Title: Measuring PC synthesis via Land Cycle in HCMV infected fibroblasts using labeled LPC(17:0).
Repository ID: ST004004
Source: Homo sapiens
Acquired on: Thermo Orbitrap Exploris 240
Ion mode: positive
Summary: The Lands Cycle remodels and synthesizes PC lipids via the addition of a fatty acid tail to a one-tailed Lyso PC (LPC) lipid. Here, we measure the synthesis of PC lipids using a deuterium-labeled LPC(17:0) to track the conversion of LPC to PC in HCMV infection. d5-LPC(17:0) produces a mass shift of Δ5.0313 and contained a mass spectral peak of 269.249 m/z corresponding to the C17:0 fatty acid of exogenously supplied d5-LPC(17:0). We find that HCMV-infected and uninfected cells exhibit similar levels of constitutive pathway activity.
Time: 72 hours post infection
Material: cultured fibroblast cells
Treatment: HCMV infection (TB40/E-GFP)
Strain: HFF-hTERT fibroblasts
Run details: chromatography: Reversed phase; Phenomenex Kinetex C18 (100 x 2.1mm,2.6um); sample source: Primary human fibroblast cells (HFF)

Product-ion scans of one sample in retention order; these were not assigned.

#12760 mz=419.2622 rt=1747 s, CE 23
#Ion m/z|Rel. Int. (%)
414.7855|70
349.2967|100
305.5187|72
190.6237|70
185.7726|88
128.5667|79
73.3942|69
72.3841|69
68.8727|74
68.8702|62

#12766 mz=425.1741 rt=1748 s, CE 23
#Ion m/z|Rel. Int. (%)
425.1743|100
261.7159|25
221.7623|25
202.0893|49
202.0659|38
63.9443|21
63.0739|24
57.9772|22

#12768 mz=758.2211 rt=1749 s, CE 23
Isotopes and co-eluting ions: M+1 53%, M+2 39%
#Ion m/z|Rel. Int. (%)
503.1072|67
474.1612|6
445.5003|7
429.0881|71
415.0363|51
359.0536|7
359.0286|40
355.0703|53
299.0617|100
295.1039|9
281.0507|34
239.0952|22
228.9711|9
225.0433|16
221.1713|5
221.0845|20
167.0558|11
149.0450|8
107.9667|6
91.1031|5
88.9779|7

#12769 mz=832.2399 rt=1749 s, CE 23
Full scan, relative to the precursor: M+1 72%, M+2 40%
#Ion m/z|Rel. Int. (%)
803.0192|9
638.9523|8
498.1823|8
415.0353|10
359.0291|12
355.0699|100
299.0622|29
281.0521|23
270.1445|8
269.7638|8
239.0949|16
228.9632|21
221.0856|11

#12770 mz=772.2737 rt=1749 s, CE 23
#Ion m/z|Rel. Int. (%)
661.4768|20
592.8010|18
542.2780|19
516.8393|19
228.9660|100
202.0891|33
199.8848|17
176.9574|16
121.0647|16

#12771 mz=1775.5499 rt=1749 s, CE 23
#Ion m/z|Rel. Int. (%)
1472.2346|70
1374.0691|64
922.1544|73
637.5790|66
627.0234|65
606.7498|58
538.2481|76
446.6073|60
353.5906|56
312.4341|58
291.3695|56
272.4299|68
247.7914|60
228.9665|100
224.6725|68
165.2706|75

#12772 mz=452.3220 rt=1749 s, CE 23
#Ion m/z|Rel. Int. (%)
397.4565|60
324.2663|74
307.2457|64
162.8065|54
88.9783|100

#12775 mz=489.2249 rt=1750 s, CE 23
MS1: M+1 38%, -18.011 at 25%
#Ion m/z|Rel. Int. (%)
489.2254|100
262.2047|5
229.8609|5
228.9581|5
141.0007|5
98.9391|5

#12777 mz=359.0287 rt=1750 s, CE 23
#Ion m/z|Rel. Int. (%)
202.0893|100
133.4185|61
92.6692|60
50.8403|55

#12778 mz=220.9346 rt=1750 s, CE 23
#Ion m/z|Rel. Int. (%)
202.0893|45
90.9768|100
54.8981|22

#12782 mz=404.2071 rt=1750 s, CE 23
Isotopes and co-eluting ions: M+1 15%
#Ion m/z|Rel. Int. (%)
309.9045|23
228.9665|100
143.8458|19
132.1167|19
88.9778|25
77.9457|17

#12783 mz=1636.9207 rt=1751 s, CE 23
#Ion m/z|Rel. Int. (%)
978.9885|22
930.9844|19
487.7685|18
369.8791|20
366.5212|18
297.3877|18
240.5422|19
228.9687|100
202.0598|23
186.7659|19
185.4673|18
182.2863|27
150.8910|20

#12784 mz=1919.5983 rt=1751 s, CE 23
#Ion m/z|Rel. Int. (%)
1749.6733|75
1572.7500|65
1282.1896|69
395.5724|59
347.8340|47
329.0771|52
316.5600|54
244.6984|48
202.0892|100
167.1270|52
159.0232|50

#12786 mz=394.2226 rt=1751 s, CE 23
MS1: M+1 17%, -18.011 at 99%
#Ion m/z|Rel. Int. (%)
228.9712|100
223.6828|61
202.3642|63
149.8763|69
119.3774|62
87.3795|63
78.2495|60
77.5391|57
75.1886|56
68.2031|63

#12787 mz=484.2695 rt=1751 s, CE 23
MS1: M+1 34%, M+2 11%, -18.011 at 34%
#Ion m/z|Rel. Int. (%)
484.2760|100
305.3618|57
297.8112|78
213.2441|73
167.9927|55

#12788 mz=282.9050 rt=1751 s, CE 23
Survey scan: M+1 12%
#Ion m/z|Rel. Int. (%)
192.8005|92
86.0643|89
74.0809|100

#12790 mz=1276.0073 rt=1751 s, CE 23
#Ion m/z|Rel. Int. (%)
361.3517|23
318.0182|21
202.9916|23
202.0781|100

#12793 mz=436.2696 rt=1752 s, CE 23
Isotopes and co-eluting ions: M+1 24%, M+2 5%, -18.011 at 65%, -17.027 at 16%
#Ion m/z|Rel. Int. (%)
397.4780|19
263.9480|17
203.0847|16
202.0776|100
153.0626|14
136.0755|17
133.0197|16
97.9548|15

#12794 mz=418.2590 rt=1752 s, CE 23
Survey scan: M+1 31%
#Ion m/z|Rel. Int. (%)
228.9716|22
202.0773|100
188.9321|20
116.0787|20

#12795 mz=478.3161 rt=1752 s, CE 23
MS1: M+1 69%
#Ion m/z|Rel. Int. (%)
376.0774|14
202.0779|100
176.8993|15
128.1247|14
87.9958|13

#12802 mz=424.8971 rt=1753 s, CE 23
#Ion m/z|Rel. Int. (%)
412.1668|15
282.1836|15
235.7332|15
224.9560|18
220.7726|15
202.0779|100
144.9989|17
115.9586|15
96.0254|16
86.9993|19
56.9865|17

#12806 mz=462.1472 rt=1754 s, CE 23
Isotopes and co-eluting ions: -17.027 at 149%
#Ion m/z|Rel. Int. (%)
322.8663|18
303.7134|18
298.7935|21
268.3069|17
228.9660|32
203.0849|18
202.0779|100
176.2188|18
120.8697|18
89.9235|17

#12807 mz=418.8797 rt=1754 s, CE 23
#Ion m/z|Rel. Int. (%)
317.9203|18
228.9725|39
228.9581|35
203.0823|21
202.0775|100
110.0587|17

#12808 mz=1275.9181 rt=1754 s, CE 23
#Ion m/z|Rel. Int. (%)
346.0031|19
299.0431|21
276.7595|18
202.0778|100
200.0769|19

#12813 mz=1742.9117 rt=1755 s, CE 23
#Ion m/z|Rel. Int. (%)
1203.4093|100
521.6998|86
472.0365|78
461.6713|78
343.6349|73
312.8847|86
274.7414|78
270.6730|75
219.4421|79
178.2505|79

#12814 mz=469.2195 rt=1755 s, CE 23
#Ion m/z|Rel. Int. (%)
469.2200|100
436.9526|21
339.7867|29
284.0568|21
266.8565|24
266.7852|25
167.1124|25
155.0554|24
70.0452|24

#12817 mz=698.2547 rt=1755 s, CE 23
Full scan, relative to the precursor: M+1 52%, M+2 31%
#Ion m/z|Rel. Int. (%)
692.9714|93
624.4316|99
469.0653|88
373.8708|86
221.0853|100
216.0544|79
201.2113|77
125.1645|83
82.9131|84

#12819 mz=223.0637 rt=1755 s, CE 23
#Ion m/z|Rel. Int. (%)
223.0639|100
166.1223|20
96.9721|17
69.8866|18

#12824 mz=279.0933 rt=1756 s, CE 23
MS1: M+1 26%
#Ion m/z|Rel. Int. (%)
279.0933|100
228.9628|16
169.2101|5
157.9516|6
143.8228|5
106.8688|6
88.9172|5
85.0443|5
65.0876|7

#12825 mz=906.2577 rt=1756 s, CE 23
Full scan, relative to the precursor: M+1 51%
#Ion m/z|Rel. Int. (%)
773.5862|58
723.1408|47
429.0885|74
396.4750|54
355.0708|100
228.9599|47
189.9442|43
145.1837|49
109.0795|49
